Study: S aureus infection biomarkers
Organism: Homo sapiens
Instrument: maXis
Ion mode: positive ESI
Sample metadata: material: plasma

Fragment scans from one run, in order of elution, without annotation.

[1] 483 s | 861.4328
> 133.0847 = 4
> 145.0703 = 2
> 147.0461 = 9
> 149.0463 = 2
> 161.1156 = 2
> 184.0744 = 48
> 185.0717 = 4
> 191.0740 = 4
> 225.0455 = 2
> 227.0409 = 4
> 268.0052 = 5
> 279.1286 = 3
> 283.9979 = 6
> 287.0134 = 2
> 313.2792 = 2
> 323.0095 = 2
> 478.3354 = 2
> 479.3314 = 3
> 502.3146 = 4
> 520.5130 = 2
> 575.5133 = 2
> 599.5112 = 2
> 600.5210 = 2
> 601.5275 = 3
> 602.5277 = 3
> 603.5310 = 7
> 615.2893 = 2
> 861.4321 = 100

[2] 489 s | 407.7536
> 116.9836 = 5
> 124.9979 = 16
> 140.9824 = 5
> 143.0017 = 5
> 157.0158 = 6
> 163.0172 = 20
> 174.9898 = 13
> 179.0221 = 5
> 181.0287 = 11
> 184.0740 = 100
> 185.0177 = 7
> 189.0057 = 10
> 191.0018 = 4
> 192.9985 = 5
> 193.0534 = 5
> 195.0624 = 4
> 197.0413 = 4
> 199.0246 = 7
> 213.0473 = 6
> 215.0225 = 7
> 225.0432 = 5
> 227.0477 = 6
> 262.2557 = 6
> 264.2689 = 9
> 265.2733 = 5
> 274.0009 = 7
> 334.1708 = 4
> 335.1703 = 5

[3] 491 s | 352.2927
> 86.0958 = 5
> 96.0815 = 2
> 125.0007 = 23
> 184.0730 = 100
> 185.0764 = 5
> 236.2398 = 2
> 264.2681 = 50
> 265.2724 = 12

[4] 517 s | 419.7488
> 98.9843 = 14
> 125.0008 = 35
> 131.0006 = 11
> 132.9952 = 11
> 136.9996 = 15
> 140.9840 = 10
> 142.9817 = 15
> 155.0153 = 11
> 157.0176 = 16
> 163.0144 = 42
> 166.9993 = 21
> 169.0148 = 12
> 170.9976 = 12
> 171.0318 = 9
> 174.9897 = 9
> 177.0152 = 12
> 179.0195 = 12
> 182.9974 = 9
> 183.0318 = 9
> 184.0721 = 100
> 185.0098 = 23
> 189.0087 = 24
> 201.0027 = 13
> 203.0170 = 16
> 215.0198 = 20
> 217.0482 = 13
> 229.0409 = 12
> 358.1755 = 10

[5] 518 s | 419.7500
> 86.0959 = 14
> 102.0910 = 11
> 124.9982 = 35
> 130.9984 = 32
> 140.9827 = 16
> 143.0000 = 10
> 149.0137 = 10
> 153.0209 = 11
> 155.0043 = 9
> 156.9823 = 11
> 157.0143 = 16
> 163.0169 = 45
> 167.0020 = 22
> 169.0136 = 18
> 171.0044 = 14
> 174.9885 = 14
> 176.9821 = 19
> 181.0242 = 12
> 184.0735 = 100
> 185.0132 = 15
> 189.0061 = 26
> 191.0052 = 17
> 201.0057 = 12
> 203.0252 = 13
> 205.0112 = 12
> 223.0211 = 9
> 225.0454 = 9
> 229.0377 = 9

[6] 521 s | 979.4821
> 133.0853 = 3
> 145.0645 = 3
> 147.0514 = 8
> 148.0504 = 2
> 165.0572 = 2
> 177.1145 = 2
> 184.0746 = 3
> 189.0876 = 2
> 191.0743 = 5
> 192.0747 = 2
> 195.0462 = 2
> 221.0605 = 1
> 225.0661 = 1
> 233.1310 = 2
> 267.0022 = 2
> 299.0650 = 2
> 300.0629 = 1
> 307.1060 = 1
> 630.3458 = 1
> 979.4809 = 100

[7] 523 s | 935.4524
> 133.0851 = 2
> 145.0709 = 6
> 147.0460 = 17
> 148.0454 = 3
> 149.0483 = 4
> 177.1119 = 3
> 184.0731 = 6
> 189.0968 = 4
> 191.0749 = 6
> 192.0723 = 2
> 225.0464 = 3
> 227.0383 = 2
> 235.1046 = 2
> 305.9800 = 2
> 306.9773 = 2
> 481.2664 = 2
> 525.2979 = 2
> 587.3326 = 2
> 935.4547 = 100

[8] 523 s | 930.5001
> 133.0854 = 10
> 145.0660 = 16
> 146.0717 = 6
> 147.0476 = 100
> 148.0174 = 5
> 148.0513 = 9
> 149.0487 = 9
> 167.0550 = 10
> 169.0546 = 5
> 184.0604 = 9
> 184.0743 = 14
> 189.0951 = 10
> 191.0734 = 62
> 192.0676 = 6
> 195.0515 = 11
> 196.0471 = 5
> 235.0994 = 23
> 251.0641 = 5
> 284.0004 = 5
> 299.0683 = 11
> 300.0564 = 6
> 305.9813 = 12
> 323.0984 = 5
> 359.0323 = 10
> 437.2354 = 6
> 543.2831 = 5
> 585.3361 = 5
> 930.4917 = 7

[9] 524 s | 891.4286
> 133.0835 = 4
> 145.0656 = 4
> 147.0461 = 11
> 148.0448 = 4
> 149.0446 = 5
> 169.0506 = 2
> 184.0763 = 19
> 191.0798 = 5
> 192.0750 = 4
> 235.0957 = 4
> 284.9911 = 3
> 299.0600 = 2
> 478.3241 = 2
> 502.3261 = 2
> 525.2855 = 2
> 526.3201 = 2
> 600.5111 = 2
> 628.5369 = 2
> 891.4230 = 100

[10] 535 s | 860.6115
> 109.0990 = 3
> 146.9839 = 3
> 147.0466 = 5
> 177.1095 = 4
> 184.0727 = 71
> 185.0775 = 7
> 191.0743 = 4
> 225.0394 = 4
> 235.0988 = 4
> 250.2512 = 8
> 251.0586 = 2
> 262.2523 = 100
> 263.2555 = 14
> 264.2637 = 8
> 280.2654 = 12
> 281.2708 = 2
> 283.9993 = 4
> 313.2695 = 3
> 488.4858 = 2
> 500.4872 = 6
> 502.4955 = 3
> 518.4969 = 35
> 519.4975 = 14
> 520.5113 = 2
> 603.5363 = 5
> 842.6105 = 3
> 843.6000 = 3
> 858.6039 = 3

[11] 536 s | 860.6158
> 111.1150 = 3
> 124.9967 = 3
> 145.0676 = 3
> 146.9808 = 6
> 147.0473 = 6
> 177.1062 = 2
> 184.0739 = 100
> 185.0728 = 3
> 186.0771 = 3
> 191.0732 = 4
> 225.0422 = 3
> 250.2507 = 6
> 251.2574 = 3
> 262.2533 = 30
> 263.2510 = 5
> 264.2687 = 5
> 280.2662 = 6
> 283.9986 = 7
> 479.3303 = 3
> 500.4836 = 4
> 518.4993 = 10
> 519.4951 = 10
> 599.5074 = 5
> 603.5452 = 5
> 657.3533 = 3
> 675.5156 = 3
> 842.5885 = 3
> 858.5894 = 4

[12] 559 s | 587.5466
> 129.1046 = 2
> 184.0764 = 2
> 558.0323 = 3
> 587.5471 = 100

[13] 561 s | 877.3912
> 124.9994 = 3
> 133.0859 = 3
> 145.0686 = 5
> 147.0466 = 16
> 148.0475 = 3
> 149.0418 = 3
> 165.0577 = 2
> 166.0977 = 3
> 177.1104 = 4
> 184.0728 = 100
> 185.0760 = 4
> 191.0752 = 5
> 193.0662 = 2
> 221.1355 = 2
> 225.0464 = 4
> 232.1342 = 2
> 235.0994 = 2
> 284.0051 = 2
> 305.9786 = 4
> 331.1711 = 3
> 877.3920 = 65

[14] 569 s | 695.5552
> 144.0818 = 4
> 165.0904 = 100
> 166.0925 = 14
> 184.0709 = 19
> 189.0852 = 5
> 195.1073 = 4
> 205.1192 = 6
> 225.0457 = 4
> 227.0327 = 4
> 236.1404 = 5
> 239.1033 = 4
> 267.1848 = 90
> 268.1865 = 17
> 313.2691 = 4
> 331.1312 = 5
> 430.0977 = 4

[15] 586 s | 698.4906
> 147.0414 = 7
> 165.0910 = 5
> 184.0739 = 100
> 264.2676 = 79
> 282.2892 = 6
> 369.2650 = 5
> 682.5664 = 6
> 698.4943 = 25

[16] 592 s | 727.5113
> 105.0715 = 3
> 112.1103 = 3
> 121.1034 = 4
> 125.0032 = 3
> 161.1419 = 3
> 169.0321 = 2
> 184.0373 = 3
> 184.0733 = 100
> 185.0679 = 3
> 191.0760 = 5
> 199.1477 = 3
> 225.0420 = 3
> 231.1967 = 6
> 289.2524 = 3
> 304.2629 = 2
> 335.2557 = 5
> 337.2643 = 5
> 338.2608 = 3
> 339.2949 = 4
> 361.2647 = 4
> 364.2523 = 3
> 390.2774 = 4
> 427.3047 = 3
> 727.5120 = 36

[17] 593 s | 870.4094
> 133.0820 = 11
> 145.0708 = 22
> 147.0456 = 57
> 148.0468 = 7
> 165.0565 = 8
> 166.0896 = 14
> 169.0349 = 8
> 177.1116 = 13
> 184.0638 = 14
> 188.1044 = 18
> 189.0913 = 20
> 191.0728 = 25
> 221.1376 = 16
> 225.0420 = 15
> 235.1008 = 9
> 305.9751 = 9
> 321.1672 = 6
> 355.0570 = 7
> 437.2322 = 7
> 481.2561 = 7
> 525.2878 = 12
> 569.3132 = 15
> 657.3578 = 8
> 701.3958 = 9
> 745.4227 = 8
> 849.3696 = 6
> 868.4128 = 7
> 870.4074 = 100

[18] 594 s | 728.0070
> 86.0935 = 4
> 124.9982 = 3
> 135.1203 = 2
> 146.9815 = 3
> 173.1587 = 3
> 183.2124 = 2
> 184.0348 = 2
> 184.0735 = 100
> 185.0754 = 5
> 191.0718 = 4
> 283.1825 = 2
> 337.2799 = 6
> 339.2929 = 8
> 340.3020 = 2
> 542.4997 = 3
> 728.0171 = 13

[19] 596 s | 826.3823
> 133.0840 = 19
> 145.0674 = 12
> 147.0467 = 30
> 166.0867 = 5
> 167.0580 = 4
> 177.1107 = 8
> 184.0732 = 100
> 185.0813 = 8
> 188.1033 = 9
> 189.0937 = 13
> 191.0758 = 16
> 193.0699 = 6
> 210.1155 = 5
> 221.1432 = 7
> 225.0402 = 7
> 227.0370 = 9
> 235.0996 = 7
> 279.1174 = 5
> 355.0682 = 4
> 437.2308 = 8
> 463.2498 = 5
> 525.2854 = 6
> 569.3101 = 9
> 657.3261 = 5
> 745.3885 = 7
> 769.4516 = 5
> 771.5155 = 5
> 826.3814 = 56

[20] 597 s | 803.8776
> 125.0008 = 3
> 133.0898 = 3
> 146.9792 = 9
> 147.0449 = 9
> 166.0901 = 3
> 184.0728 = 100
> 185.0764 = 6
> 186.0784 = 3
> 189.0946 = 4
> 191.0708 = 4
> 225.0437 = 3
> 385.2791 = 2
> 437.2414 = 2
> 481.2663 = 2
> 599.4932 = 4
> 621.4862 = 6
> 623.4993 = 8
> 702.3683 = 2
> 745.4862 = 5
> 747.4955 = 3
> 803.8718 = 10

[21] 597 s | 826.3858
> 133.0803 = 18
> 144.0766 = 8
> 145.0673 = 6
> 147.0450 = 35
> 148.0479 = 9
> 177.1149 = 11
> 184.0723 = 100
> 185.0769 = 19
> 188.1017 = 15
> 189.0883 = 9
> 191.0733 = 11
> 225.0432 = 11
> 226.0368 = 6
> 227.0231 = 6
> 239.0985 = 9
> 283.1782 = 6
> 299.0701 = 8
> 301.0553 = 7
> 331.1748 = 7
> 359.0304 = 7
> 437.2431 = 7
> 463.2447 = 9
> 481.2630 = 11
> 551.2960 = 7
> 570.3254 = 6
> 657.3461 = 6
> 657.3850 = 8
> 826.3766 = 25

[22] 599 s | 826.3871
> 89.0534 = 5
> 115.0772 = 7
> 133.0842 = 14
> 144.0857 = 6
> 145.0656 = 8
> 146.9814 = 8
> 147.0481 = 44
> 148.0511 = 13
> 177.1195 = 6
> 184.0737 = 100
> 185.0768 = 12
> 191.0793 = 8
> 192.0732 = 6
> 279.1282 = 5
> 283.1700 = 5
> 299.0618 = 9
> 309.1934 = 7
> 355.0717 = 7
> 375.2048 = 6
> 481.2698 = 13
> 569.3107 = 7
> 583.2960 = 8
> 613.3313 = 5
> 646.4869 = 5
> 657.3859 = 6
> 745.3414 = 5
> 823.6453 = 6
> 826.3773 = 30

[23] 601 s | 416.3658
> 107.0497 = 5
> 150.0668 = 21
> 151.0733 = 100
> 152.0777 = 7
> 191.1096 = 18
> 192.1092 = 7
> 205.1253 = 7
> 416.3674 = 11

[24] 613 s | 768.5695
> 81.0607 = 3
> 146.9821 = 3
> 184.0722 = 100
> 185.0819 = 5
> 331.2866 = 4
> 339.2917 = 4
> 341.3088 = 7
> 342.3091 = 4
> 625.5229 = 9
> 626.5297 = 5
> 627.4697 = 3
> 627.5345 = 14
> 628.5322 = 10
> 629.5459 = 5
> 756.5421 = 3

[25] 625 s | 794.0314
> 86.0963 = 8
> 146.9769 = 12
> 147.0480 = 14
> 184.0730 = 100
> 189.0978 = 6
> 191.0732 = 6
> 225.0369 = 6
> 234.1314 = 6
> 437.2306 = 6
> 657.2936 = 7
> 658.3157 = 5
> 781.5538 = 7

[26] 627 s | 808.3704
> 125.0005 = 3
> 146.9806 = 12
> 147.0496 = 3
> 177.1094 = 3
> 184.0733 = 100
> 185.0770 = 11
> 603.5547 = 3
> 623.4863 = 4
> 625.4979 = 2
> 749.4993 = 3
> 806.5819 = 2

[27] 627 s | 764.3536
> 146.9795 = 4
> 147.0462 = 4
> 184.0345 = 4
> 184.0729 = 100
> 185.0758 = 23
> 186.0800 = 14
> 223.0659 = 4
> 525.2704 = 4
> 627.5186 = 4
> 761.5225 = 4
> 761.5967 = 7

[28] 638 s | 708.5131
> 146.9770 = 5
> 184.0750 = 13
> 439.2052 = 24
> 440.2039 = 6
> 495.2665 = 72
> 496.2701 = 25
> 497.2805 = 8
> 551.2510 = 7
> 551.3295 = 100
> 552.3345 = 24
> 553.3416 = 6
> 607.2820 = 6
> 607.3306 = 6
> 607.3911 = 73
> 608.3409 = 7
> 608.3981 = 22
> 609.3997 = 8
> 639.4886 = 9
> 663.4579 = 41
> 664.4612 = 20

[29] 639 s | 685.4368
> 685.2036 = 1
> 685.2959 = 2
> 685.4362 = 100

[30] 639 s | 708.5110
> 184.0726 = 5
> 363.1601 = 3
> 383.1495 = 3
> 439.2080 = 7
> 440.2126 = 4
> 495.2697 = 57
> 496.2648 = 19
> 497.2656 = 3
> 551.2148 = 4
> 551.3285 = 100
> 552.2478 = 3
> 552.3280 = 22
> 553.2715 = 2
> 553.3411 = 5
> 607.3917 = 76
> 608.3958 = 29
> 609.4059 = 8
> 639.5016 = 3
> 640.5139 = 3
> 663.4556 = 36
> 664.3681 = 6
> 664.3948 = 5
> 664.4622 = 14
> 665.4601 = 5
> 708.5063 = 2

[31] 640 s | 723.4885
> 383.1458 = 4
> 439.2055 = 5
> 440.2098 = 3
> 495.2647 = 40
> 496.2677 = 18
> 497.2708 = 3
> 551.3298 = 58
> 552.3344 = 17
> 553.3340 = 5
> 607.3935 = 38
> 608.3965 = 15
> 609.4085 = 3
> 663.3943 = 2
> 663.4536 = 21
> 664.4554 = 8
> 685.4366 = 100
> 686.3771 = 2
> 686.4392 = 21

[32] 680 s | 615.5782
> 559.5258 = 7
> 615.5837 = 100

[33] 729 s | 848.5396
> 86.0950 = 6
> 146.9344 = 3
> 146.9809 = 59
> 147.9843 = 3
> 162.9579 = 3
> 184.0722 = 66
> 185.0759 = 7
> 305.9749 = 2
> 465.2489 = 6
> 478.3203 = 2
> 502.3282 = 3
> 575.4993 = 18
> 576.4979 = 5
> 577.5141 = 3
> 597.4850 = 62
> 598.4865 = 23
> 599.4921 = 5
> 721.3561 = 3
> 721.4740 = 56
> 722.4081 = 3
> 722.4844 = 25
> 723.4872 = 10
> 780.3852 = 3
> 780.5522 = 100
> 781.4296 = 2
> 781.5574 = 37
> 782.5609 = 17
> 789.5898 = 2

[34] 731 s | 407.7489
> 86.0967 = 16
> 124.9995 = 41
> 130.9992 = 12
> 140.9833 = 19
> 142.9991 = 15
> 153.0199 = 10
> 157.0147 = 19
> 163.0145 = 77
> 167.0027 = 10
> 169.0157 = 17
> 170.9954 = 17
> 171.0311 = 9
> 174.9890 = 43
> 176.9859 = 16
> 181.0248 = 21
> 183.0309 = 15
> 184.0728 = 100
> 184.9846 = 9
> 185.0101 = 27
> 187.0021 = 11
> 189.0053 = 61
> 191.0004 = 23
> 199.0235 = 14
> 201.0061 = 10
> 203.0200 = 23
> 225.0413 = 16
> 258.0034 = 12
> 335.1652 = 25

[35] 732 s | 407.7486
> 86.0956 = 11
> 124.9989 = 38
> 130.9991 = 17
> 140.9844 = 15
> 142.9994 = 14
> 153.0211 = 11
> 154.9997 = 10
> 157.0152 = 20
> 163.0147 = 79
> 167.0004 = 11
> 167.0350 = 9
> 169.0143 = 12
> 170.9954 = 19
> 171.0303 = 10
> 174.9888 = 28
> 176.9848 = 14
> 181.0245 = 20
> 184.0727 = 100
> 185.0102 = 25
> 189.0049 = 51
> 191.0020 = 21
> 199.0264 = 15
> 201.0059 = 10
> 203.0199 = 17
> 225.0405 = 13
> 333.1501 = 11
> 334.1677 = 11
> 335.1652 = 24

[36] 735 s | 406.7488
> 86.0966 = 17
> 124.9992 = 50
> 140.9831 = 13
> 142.9825 = 7
> 163.0148 = 92
> 174.9882 = 16
> 176.9846 = 8
> 178.9787 = 7
> 181.0243 = 20
> 184.0728 = 72
> 189.0056 = 22
> 190.9992 = 10
> 199.0228 = 8
> 203.0209 = 12
> 214.9384 = 8
> 227.0479 = 7
> 241.0572 = 7
> 255.0657 = 15
> 256.0034 = 20
> 281.0968 = 7
> 283.1129 = 15
> 331.1364 = 17
> 333.1505 = 51
> 334.1643 = 14
> 335.1665 = 100
> 336.1679 = 24
> 351.1611 = 17
> 353.1700 = 12

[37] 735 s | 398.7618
> 86.0965 = 3
> 115.9582 = 3
> 124.9997 = 7
> 133.9691 = 3
> 163.0147 = 17
> 181.0248 = 4
> 184.0723 = 12
> 198.9669 = 2
> 216.9775 = 6
> 283.2622 = 2
> 313.2061 = 9
> 319.1938 = 25
> 320.1950 = 4
> 331.2143 = 14
> 337.2039 = 100
> 338.2078 = 20
> 339.2128 = 5
> 355.2138 = 9

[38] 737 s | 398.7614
> 86.0964 = 3
> 115.9589 = 7
> 124.9987 = 12
> 133.9703 = 6
> 137.0021 = 2
> 151.9798 = 3
> 162.9469 = 2
> 163.0158 = 23
> 181.0270 = 4
> 184.0717 = 14
> 216.9768 = 4
> 257.1021 = 3
> 313.2042 = 7
> 319.1921 = 25
> 320.1955 = 4
> 331.2127 = 15
> 332.2191 = 2
> 335.1873 = 2
> 337.2043 = 100
> 338.2080 = 23
> 339.2156 = 6
> 355.2126 = 10
> 355.9583 = 2
> 356.2225 = 3
